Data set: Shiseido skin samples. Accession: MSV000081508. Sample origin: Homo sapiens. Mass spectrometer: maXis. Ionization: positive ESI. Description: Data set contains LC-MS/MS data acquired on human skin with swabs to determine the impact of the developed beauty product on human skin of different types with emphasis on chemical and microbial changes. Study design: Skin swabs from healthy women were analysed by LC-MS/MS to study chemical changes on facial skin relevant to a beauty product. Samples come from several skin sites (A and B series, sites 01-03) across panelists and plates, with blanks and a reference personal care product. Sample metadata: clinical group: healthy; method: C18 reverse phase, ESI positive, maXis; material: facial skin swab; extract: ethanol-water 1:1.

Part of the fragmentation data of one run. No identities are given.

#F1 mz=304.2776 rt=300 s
ms2 <- data.frame(mzs = c(101.0707, 127.1138, 133.0646, 139.1097, 185.0805, 198.8105, 207.0504, 220.1341, 226.0941, 268.2646, 286.2710, 286.9347, 287.2091, 287.2729, 288.1916, 302.7071),
  intensities = c(262, 333, 299, 418, 364, 61, 326, 255, 398, 173, 809, 251, 999, 238, 306, 99))

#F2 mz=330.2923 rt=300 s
ms2 <- data.frame(mzs = c(112.0757, 143.0291, 147.1141, 149.0591, 173.1222, 215.0591, 228.2296, 230.1360, 237.9268, 249.2549, 250.2550, 261.9309, 264.2702, 274.2512, 276.2717, 277.0902, 282.2853, 292.1588, 292.2563, 293.8876, 294.2775, 294.8507, 295.2827, 295.3211, 296.2787, 296.8691, 296.8982, 303.0566, 308.8958, 309.0596, 310.9110, 312.1903, 312.2903, 313.2906, 313.9543, 328.1952),
  intensities = c(57, 49, 25, 61, 58, 71, 33, 11, 18, 56, 52, 61, 129, 47, 35, 41, 19, 90, 129, 59, 999, 42, 168, 37, 47, 48, 59, 34, 76, 50, 68, 39, 245, 69, 53, 31))

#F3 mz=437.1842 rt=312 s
ms2 <- data.frame(mzs = c(87.0593, 89.0594, 101.0580, 103.0745, 117.0890, 118.0474, 118.0840, 131.0681, 131.1057, 133.0854, 134.0652, 147.1003, 161.1172, 177.1144, 178.1162, 191.1280, 199.0614, 232.1191, 235.1521, 239.1331, 253.1512, 261.1327, 262.8100, 263.1864, 293.1983, 298.2023, 311.1969, 319.1731, 323.2096, 343.1805, 356.9467, 393.1719, 434.2217, 435.2550),
  intensities = c(198, 258, 179, 999, 298, 138, 138, 216, 169, 971, 135, 582, 147, 543, 209, 194, 129, 143, 275, 122, 136, 144, 130, 124, 161, 129, 126, 122, 188, 122, 165, 125, 157, 312))

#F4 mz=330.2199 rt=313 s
ms2 <- data.frame(mzs = c(83.0844, 84.0436, 102.0547, 121.9932, 130.0491, 131.0530, 148.0594, 149.0605, 183.1722, 233.0720, 252.1621, 275.1469, 276.1584, 284.2236, 285.2238, 286.0768, 288.2541, 293.1646, 312.2155, 313.2136),
  intensities = c(35, 59, 119, 19, 678, 54, 999, 66, 96, 13, 11, 14, 17, 13, 11, 17, 11, 13, 42, 12))

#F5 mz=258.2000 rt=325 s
ms2 <- data.frame(mzs = c(76.0391, 77.0410, 81.0687, 83.0845, 85.1012, 95.0848, 99.1171, 109.1004, 123.1153, 165.1623, 183.1732, 184.1761, 212.2002, 240.1952),
  intensities = c(999, 17, 18, 18, 29, 89, 14, 83, 22, 28, 641, 81, 16, 35))

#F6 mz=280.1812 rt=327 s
ms2 <- data.frame(mzs = c(136.1216, 139.0723, 197.1841, 220.8578, 221.2568, 232.8457, 241.8185, 260.9053, 263.9006),
  intensities = c(999, 610, 537, 442, 358, 821, 642, 915, 694))

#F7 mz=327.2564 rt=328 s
ms2 <- data.frame(mzs = c(85.1000, 128.0721, 145.0951, 157.0810, 182.0778, 226.2151, 227.2180, 270.2461, 290.8860, 299.2664, 307.1578, 325.2272),
  intensities = c(13, 40, 23, 12, 13, 999, 185, 19, 17, 64, 13, 11))

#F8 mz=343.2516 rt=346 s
ms2 <- data.frame(mzs = c(76.0396, 95.0854, 98.9751, 111.1164, 133.0587, 133.0985, 147.1216, 207.0563, 211.2045, 212.2007, 212.2414, 224.2330, 240.2318, 241.2369, 242.2367, 268.2254, 268.2769, 268.3007, 269.2287, 270.2354, 282.8498, 287.9328, 325.2530, 343.2558),
  intensities = c(12, 28, 14, 31, 160, 12, 11, 13, 164, 22, 11, 12, 110, 18, 16, 999, 17, 16, 221, 18, 13, 13, 36, 67))

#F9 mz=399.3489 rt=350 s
ms2 <- data.frame(mzs = c(121.0972, 202.1017, 233.0727, 263.8900, 266.1699, 295.1219, 296.2928, 296.3434, 297.2959, 310.9197, 351.1249, 353.2262, 381.2296, 386.9919, 397.2612, 399.3541),
  intensities = c(11, 10, 14, 17, 11, 11, 999, 12, 236, 14, 12, 10, 12, 13, 25, 186))

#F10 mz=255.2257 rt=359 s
ms2 <- data.frame(mzs = c(85.0656, 97.1014, 115.0717, 116.9918, 120.9839, 125.0955, 139.1114, 154.1277, 163.1487, 172.2231, 200.1718, 201.1861, 219.2074, 220.2174, 234.8532, 236.9277, 237.2260, 238.2245, 239.1476, 252.9652),
  intensities = c(612, 410, 333, 356, 380, 612, 929, 271, 999, 135, 271, 333, 352, 341, 263, 101, 705, 751, 728, 360))

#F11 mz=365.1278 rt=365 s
ms2 <- data.frame(mzs = c(127.0750, 173.0832, 181.0305, 181.1570, 195.0540, 196.1105, 197.0318, 208.1689, 212.9283, 214.1207, 215.0551, 221.0692, 222.1727, 227.9585, 232.8529, 243.1164, 249.1080, 250.1773, 272.8861, 283.1525, 289.1414, 301.1324, 301.1654, 309.9005, 319.1447, 320.1857, 321.1175, 321.1532, 327.2457, 333.1530, 349.1346, 354.9429, 356.2158, 358.1909, 362.0620, 363.2001),
  intensities = c(338, 608, 349, 692, 381, 528, 698, 454, 534, 386, 640, 359, 296, 190, 359, 391, 571, 523, 391, 354, 465, 285, 291, 270, 581, 375, 999, 232, 465, 428, 354, 190, 386, 312, 190, 359))

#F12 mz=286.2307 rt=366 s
ms2 <- data.frame(mzs = c(76.0391, 77.0416, 81.0681, 83.0833, 95.0848, 97.1006, 109.1003, 113.1310, 123.1142, 124.1190, 127.1446, 137.1300, 193.1926, 211.2044, 211.2428, 212.2078, 268.2278),
  intensities = c(999, 33, 19, 11, 45, 11, 31, 16, 36, 11, 15, 15, 26, 426, 14, 89, 26))

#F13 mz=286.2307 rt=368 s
ms2 <- data.frame(mzs = c(76.0391, 76.0618, 77.0427, 81.0704, 83.0839, 85.0993, 95.0859, 97.1006, 99.1126, 109.1004, 110.1051, 111.1144, 123.1161, 127.1515, 137.1295, 151.1541, 193.1949, 211.2040, 212.2072, 213.2082, 240.2268, 268.2257),
  intensities = c(999, 24, 27, 20, 15, 13, 88, 23, 13, 81, 16, 24, 41, 11, 20, 13, 18, 571, 94, 11, 16, 20))

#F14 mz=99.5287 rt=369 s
ms2 <- data.frame(mzs = c(79.0177, 87.0024, 88.0233, 97.0274),
  intensities = c(664, 323, 999, 536))

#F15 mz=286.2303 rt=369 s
ms2 <- data.frame(mzs = c(76.0381, 111.1141, 151.1442, 197.1883, 206.8880, 211.2020, 214.1684, 217.1928, 221.1111, 250.9360, 253.9274, 264.0072, 265.0952, 266.9127, 266.9790, 268.1179, 286.2338),
  intensities = c(274, 181, 32, 215, 249, 521, 50, 172, 93, 129, 147, 168, 122, 100, 186, 127, 999))

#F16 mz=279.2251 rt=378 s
ms2 <- data.frame(mzs = c(81.0732, 91.0565, 93.0703, 95.0847, 105.0846, 107.0870, 113.0900, 117.0681, 121.1017, 122.1033, 131.0849, 135.0782, 136.1250, 139.0741, 141.0931, 145.0187, 149.0956, 151.1396, 153.0928, 159.1158, 163.0338, 163.1451, 164.1094, 167.1052, 167.1409, 180.1472, 181.1181, 195.1337, 198.1524, 205.1587, 219.2097, 223.1659, 243.2087, 244.2154, 250.9128, 261.2188),
  intensities = c(184, 299, 489, 772, 170, 980, 184, 317, 591, 335, 199, 584, 251, 177, 225, 193, 399, 179, 644, 369, 181, 181, 187, 525, 367, 203, 162, 166, 164, 160, 999, 299, 917, 249, 257, 682))

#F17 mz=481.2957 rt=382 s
ms2 <- data.frame(mzs = c(89.0599, 90.0588, 112.0748, 133.0836, 177.1119, 186.1184, 221.1357, 254.1412, 285.1604, 309.2900, 315.1599, 329.1877, 329.6900, 330.1858, 337.1666, 337.6734, 338.1700, 338.6938, 339.1629, 340.1741, 340.2065, 340.7099, 393.2018, 401.2303, 405.2914, 414.2375, 420.1446, 437.2285, 437.2617, 459.2934, 465.3282, 478.7932, 478.9566, 479.1827, 479.2891, 479.3284),
  intensities = c(466, 120, 90, 470, 500, 131, 122, 97, 90, 115, 190, 651, 117, 100, 999, 197, 128, 114, 87, 98, 245, 159, 92, 94, 168, 101, 104, 112, 97, 119, 120, 172, 151, 104, 176, 218))

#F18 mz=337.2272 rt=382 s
ms2 <- data.frame(mzs = c(149.0560, 150.9996, 189.1154, 214.1527, 233.0610, 242.8620, 260.9235, 272.8787, 278.8945, 283.1180, 290.8936, 300.8978, 335.2004, 335.2709),
  intensities = c(583, 304, 559, 328, 519, 999, 631, 575, 488, 559, 432, 983, 703, 591))

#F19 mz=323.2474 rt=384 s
ms2 <- data.frame(mzs = c(129.0902, 149.0094, 177.1626, 183.0731, 193.1951, 223.0490, 225.2606, 233.0624, 246.8722, 247.2410, 252.2718, 265.2434, 265.2729, 275.0878, 277.1001, 283.2700, 285.9086, 286.1768, 301.8336, 303.1822, 304.1953, 306.9027, 307.1708, 310.0770, 321.1632, 321.1867, 321.2137, 321.7061),
  intensities = c(575, 430, 435, 368, 212, 896, 135, 373, 378, 440, 378, 419, 637, 378, 999, 409, 228, 362, 352, 554, 114, 124, 507, 264, 409, 404, 295, 223))

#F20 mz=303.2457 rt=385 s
ms2 <- data.frame(mzs = c(75.0498, 95.0885, 97.1007, 98.1026, 99.1110, 109.0978, 109.1203, 111.1070, 123.1180, 125.0975, 137.1318, 151.1487, 161.0643, 162.0665, 164.1541, 181.1574, 189.0392, 193.1980, 194.1945, 211.2049, 211.2450, 212.2110, 213.2102, 225.0836, 229.2148, 229.2841, 230.2120, 233.0653, 239.0491, 247.2315, 259.1562, 277.0868, 278.0963, 285.2412, 286.2428, 301.2209),
  intensities = c(27, 169, 47, 27, 26, 31, 23, 27, 53, 23, 86, 26, 135, 46, 21, 37, 27, 75, 26, 789, 23, 85, 23, 31, 45, 21, 42, 21, 33, 44, 22, 73, 24, 999, 97, 30))

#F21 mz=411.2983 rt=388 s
ms2 <- data.frame(mzs = c(105.0033, 129.0522, 133.0849, 148.0016, 175.1515, 238.9421, 239.1680, 254.1384, 261.1279, 277.0992, 283.0880, 285.1856, 287.0385, 289.1668, 298.9160, 300.8427, 309.9426, 321.1184, 329.2445, 332.8505, 345.1811, 352.3523, 365.1422, 369.2065, 393.2115, 399.7284, 408.2701, 409.0427, 409.2722, 409.7684),
  intensities = c(261, 476, 205, 233, 190, 240, 265, 205, 209, 146, 221, 339, 221, 140, 162, 224, 199, 134, 193, 177, 131, 221, 187, 156, 124, 271, 190, 137, 999, 345))

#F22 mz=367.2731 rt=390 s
ms2 <- data.frame(mzs = c(81.0691, 153.0174, 185.9316, 207.0522, 217.1237, 239.1006, 268.0940, 277.1070, 279.1246, 292.8666, 299.7083, 301.1763, 303.2214, 306.9747, 307.1837, 322.1175, 322.3056, 324.3154, 325.2289, 351.2302, 365.2240),
  intensities = c(598, 280, 505, 357, 527, 500, 467, 252, 115, 329, 642, 417, 702, 494, 291, 291, 999, 439, 362, 307, 417))

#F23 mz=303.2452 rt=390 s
ms2 <- data.frame(mzs = c(75.0422, 81.0677, 85.1038, 85.1207, 95.0853, 99.1187, 103.0728, 109.1007, 111.0999, 111.1165, 112.1203, 123.1131, 124.1184, 125.1310, 127.1521, 137.1336, 147.0772, 151.1499, 153.1249, 179.1089, 193.1919, 204.0688, 211.2037, 212.2077, 217.0765, 227.1468, 229.2166, 244.9706, 247.2247, 259.1229, 265.2960, 283.2224, 285.2403, 286.2447, 287.2519, 301.1605),
  intensities = c(20, 38, 25, 25, 203, 30, 22, 71, 18, 20, 22, 83, 30, 19, 33, 49, 25, 20, 17, 19, 32, 20, 999, 98, 27, 24, 85, 25, 37, 21, 18, 27, 975, 244, 29, 41))

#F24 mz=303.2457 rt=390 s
ms2 <- data.frame(mzs = c(75.0430, 81.0679, 83.0834, 93.0691, 95.0850, 95.1050, 96.0896, 97.1022, 99.1143, 109.1015, 111.1134, 121.0968, 123.1157, 125.1408, 137.1330, 141.1612, 142.1666, 145.0121, 151.1459, 167.1403, 173.0985, 193.1927, 211.2045, 212.2059, 229.2180, 230.2189, 231.0842, 247.2245, 265.1487, 268.1901, 283.1576, 285.2411, 286.2445, 287.2414, 301.1671, 303.2492),
  intensities = c(16, 16, 20, 16, 84, 17, 27, 56, 16, 43, 45, 13, 93, 19, 45, 17, 15, 13, 19, 14, 14, 59, 999, 102, 69, 20, 13, 44, 18, 18, 14, 992, 171, 31, 56, 65))

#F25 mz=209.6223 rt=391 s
ms2 <- data.frame(mzs = c(81.0678, 93.0693, 95.0830, 109.0983, 111.0806, 121.1036, 127.1088, 127.1451, 131.0021, 135.1161, 137.1269, 139.1080, 149.0096, 167.0214, 167.0742, 184.1089, 189.1138, 190.0329, 191.1447, 191.1762, 191.2207, 192.1789, 208.1167),
  intensities = c(166, 288, 697, 514, 212, 409, 209, 192, 533, 793, 34, 282, 203, 999, 234, 223, 212, 127, 245, 609, 155, 310, 189))

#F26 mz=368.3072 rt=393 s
ms2 <- data.frame(mzs = c(87.0487, 95.0831, 112.1113, 122.0879, 125.1301, 133.0816, 137.1368, 165.1565, 177.1101, 193.1972, 207.0754, 211.2039, 222.0765, 228.2303, 240.2327, 250.8586, 269.1368, 277.0884, 277.2076, 300.9238, 304.8470, 321.8755, 322.3089, 323.2120, 323.3112, 324.3070, 329.3842, 332.8521, 336.8604, 347.7131, 350.3108, 351.3082, 353.2429, 356.6899, 366.2632, 368.3126),
  intensities = c(19, 26, 132, 15, 15, 11, 16, 10, 29, 12, 10, 41, 21, 97, 15, 15, 11, 14, 9, 14, 15, 21, 341, 10, 71, 28, 15, 10, 13, 24, 36, 14, 12, 19, 9, 999))

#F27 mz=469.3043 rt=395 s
ms2 <- data.frame(mzs = c(100.0745, 101.0923, 103.0379, 103.0816, 133.0783, 138.0193, 177.1072, 179.1189, 205.1438, 252.0868, 252.1307, 257.2689, 262.1212, 267.2397, 284.1313, 297.2738, 299.6776, 334.8570, 335.2288, 349.1878, 362.9007, 369.2203, 381.2474, 385.1969, 421.8441, 422.8589, 448.2368, 448.8400, 449.2102, 451.2492, 452.3644, 456.7388),
  intensities = c(477, 523, 497, 588, 568, 823, 777, 797, 523, 549, 706, 791, 633, 516, 647, 477, 875, 928, 470, 621, 470, 470, 503, 653, 712, 470, 503, 477, 562, 791, 555, 999))

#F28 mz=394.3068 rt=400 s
ms2 <- data.frame(mzs = c(103.0400, 147.0929, 163.1024, 169.1935, 191.0957, 192.0972, 198.1311, 202.1261, 209.0998, 234.1390, 239.9708, 241.2076, 249.2208, 257.2408, 269.1794, 289.1280, 291.0736, 311.1805, 331.2852, 351.2463, 377.2248, 377.2868, 378.2197, 378.2961, 379.2896, 381.2965, 387.3695, 388.0991, 392.2419),
  intensities = c(95, 98, 297, 323, 170, 131, 104, 154, 224, 171, 103, 68, 64, 336, 167, 67, 84, 88, 58, 78, 83, 999, 71, 434, 92, 66, 130, 44, 163))

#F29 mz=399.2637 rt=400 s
ms2 <- data.frame(mzs = c(131.0675, 148.0704, 155.0821, 157.0766, 221.0710, 243.9858, 258.9387, 263.1070, 278.2043, 279.0133, 286.2480, 311.2502, 317.1923, 320.3253, 335.2156, 343.2705, 363.1473, 367.8666, 397.3088),
  intensities = c(614, 999, 991, 894, 377, 868, 745, 631, 675, 692, 859, 631, 956, 237, 429, 675, 587, 832, 394))

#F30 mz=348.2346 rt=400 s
ms2 <- data.frame(mzs = c(109.0857, 112.0285, 121.0312, 121.1250, 135.1161, 140.1445, 149.0115, 167.0213, 167.1455, 171.1397, 209.1061, 219.2045, 222.1270, 223.0462, 230.1385, 237.2203, 241.0597, 245.1567, 255.2316, 264.1732, 293.1780, 293.2813, 294.1749, 299.8580, 311.1872, 311.2370, 311.2670, 312.1929, 329.1982, 329.2637, 330.1988, 330.2755, 333.1564, 335.2109, 346.2401, 346.2918),
  intensities = c(64, 99, 119, 79, 55, 52, 53, 105, 56, 79, 69, 114, 48, 506, 242, 388, 47, 51, 57, 42, 166, 51, 75, 70, 999, 47, 104, 220, 361, 91, 42, 43, 45, 73, 47, 65))

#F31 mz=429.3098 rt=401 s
ms2 <- data.frame(mzs = c(85.0354, 105.0678, 151.1437, 177.1120, 195.0493, 201.9797, 233.0648, 239.1297, 251.0340, 252.0464, 285.2391, 293.1859, 305.1409, 308.1430, 311.2076, 321.1161, 327.1644, 328.1696, 329.2001, 336.2467, 337.2765, 339.2160, 383.1803, 386.2231, 391.1735, 402.1788, 411.3214, 412.3057, 413.2145, 413.3078, 413.3459, 419.2239, 427.1906, 427.2943, 427.3943, 429.3148),
  intensities = c(104, 80, 74, 60, 85, 87, 63, 76, 89, 93, 74, 113, 99, 68, 82, 59, 124, 99, 63, 90, 92, 57, 212, 68, 71, 71, 62, 67, 118, 90, 63, 77, 72, 164, 80, 999))

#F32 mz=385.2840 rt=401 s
ms2 <- data.frame(mzs = c(79.0536, 161.0281, 260.0006, 285.2371, 309.2640, 340.0498, 344.2444, 383.1699, 383.2097, 383.2418),
  intensities = c(816, 614, 156, 678, 266, 504, 550, 550, 999, 779))

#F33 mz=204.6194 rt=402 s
ms2 <- data.frame(mzs = c(131.0017, 149.0116, 149.0578, 167.8692, 184.1084, 185.0284),
  intensities = c(437, 999, 210, 33, 177, 140))

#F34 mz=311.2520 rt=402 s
ms2 <- data.frame(mzs = c(93.0708, 97.0988, 101.0624, 164.1465, 179.0622, 203.1812, 223.0994, 236.2884, 237.2185, 237.8251, 237.8728, 237.9035, 251.1320, 277.1545, 295.2609, 309.1727, 311.2549),
  intensities = c(78, 195, 155, 233, 111, 153, 171, 120, 184, 82, 111, 73, 211, 149, 222, 349, 999))

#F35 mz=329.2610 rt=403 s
ms2 <- data.frame(mzs = c(81.0706, 95.0743, 97.0631, 101.0979, 109.1001, 111.0826, 121.0985, 125.1258, 128.1112, 129.0557, 135.1164, 135.1380, 137.1300, 139.1134, 150.1488, 177.1568, 179.9666, 194.1156, 197.2267, 219.2121, 220.2162, 221.1314, 237.2219, 238.2281, 239.2462, 255.2295, 258.0780, 293.1766, 309.1836, 311.1808, 311.2167, 311.2581, 312.2645, 313.2953, 315.6729, 329.2657),
  intensities = c(49, 43, 63, 50, 53, 50, 169, 40, 41, 54, 195, 53, 98, 64, 38, 44, 42, 59, 53, 399, 88, 37, 999, 65, 52, 153, 33, 34, 67, 35, 34, 405, 130, 33, 55, 250))

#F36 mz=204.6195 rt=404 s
ms2 <- data.frame(mzs = c(107.0860, 111.0764, 112.9925, 121.0513, 123.1111, 130.9913, 149.0093, 164.0175, 167.0212, 169.1617, 174.1072, 185.0354, 188.0161, 193.1153, 202.1212, 202.2570),
  intensities = c(243, 216, 175, 186, 57, 246, 475, 41, 999, 207, 271, 374, 67, 186, 237, 269))

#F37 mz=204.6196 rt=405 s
ms2 <- data.frame(mzs = c(85.0987, 95.0820, 100.9878, 111.0813, 112.9899, 121.0995, 131.0027, 149.0108, 151.1466, 161.9680, 167.0242, 185.0280, 193.1212, 195.1066, 195.9936, 202.1185),
  intensities = c(189, 269, 501, 291, 250, 218, 396, 689, 221, 218, 999, 234, 355, 221, 312, 415))

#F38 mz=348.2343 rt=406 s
ms2 <- data.frame(mzs = c(81.0698, 82.9793, 97.0667, 107.0795, 111.0786, 112.0291, 119.0857, 123.1149, 124.1216, 131.0004, 135.1129, 137.1359, 149.0076, 158.1250, 164.1489, 171.1168, 199.1723, 219.2047, 223.0510, 237.2230, 238.1924, 255.2273, 256.2368, 293.1755, 294.1907, 311.1867, 311.2612, 312.1902, 315.1725, 325.2101, 327.7396, 329.1970, 329.2676, 330.2715, 331.2662, 332.2682),
  intensities = c(75, 122, 116, 101, 91, 262, 94, 157, 102, 217, 79, 99, 109, 97, 76, 85, 80, 175, 289, 436, 92, 192, 269, 507, 248, 999, 260, 211, 95, 85, 117, 779, 751, 217, 86, 90))

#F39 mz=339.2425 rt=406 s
ms2 <- data.frame(mzs = c(97.0629, 117.0915, 119.0850, 157.0375, 163.1473, 171.1151, 189.0508, 189.1293, 199.1763, 219.0301, 219.1959, 262.0599, 283.2701, 301.2550, 309.1683, 311.1943, 312.1447, 315.1784, 318.1400, 320.0046, 333.2342, 337.1048),
  intensities = c(326, 653, 601, 731, 503, 444, 392, 372, 359, 856, 464, 627, 574, 366, 679, 627, 503, 999, 509, 294, 607, 313))

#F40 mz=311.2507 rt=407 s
ms2 <- data.frame(mzs = c(135.0465, 187.0226, 229.1777, 240.9700, 252.9092, 253.1623, 268.2939, 277.2107, 295.2581, 309.1820, 309.1937, 311.2550),
  intensities = c(33, 165, 170, 221, 152, 159, 95, 95, 161, 187, 215, 999))
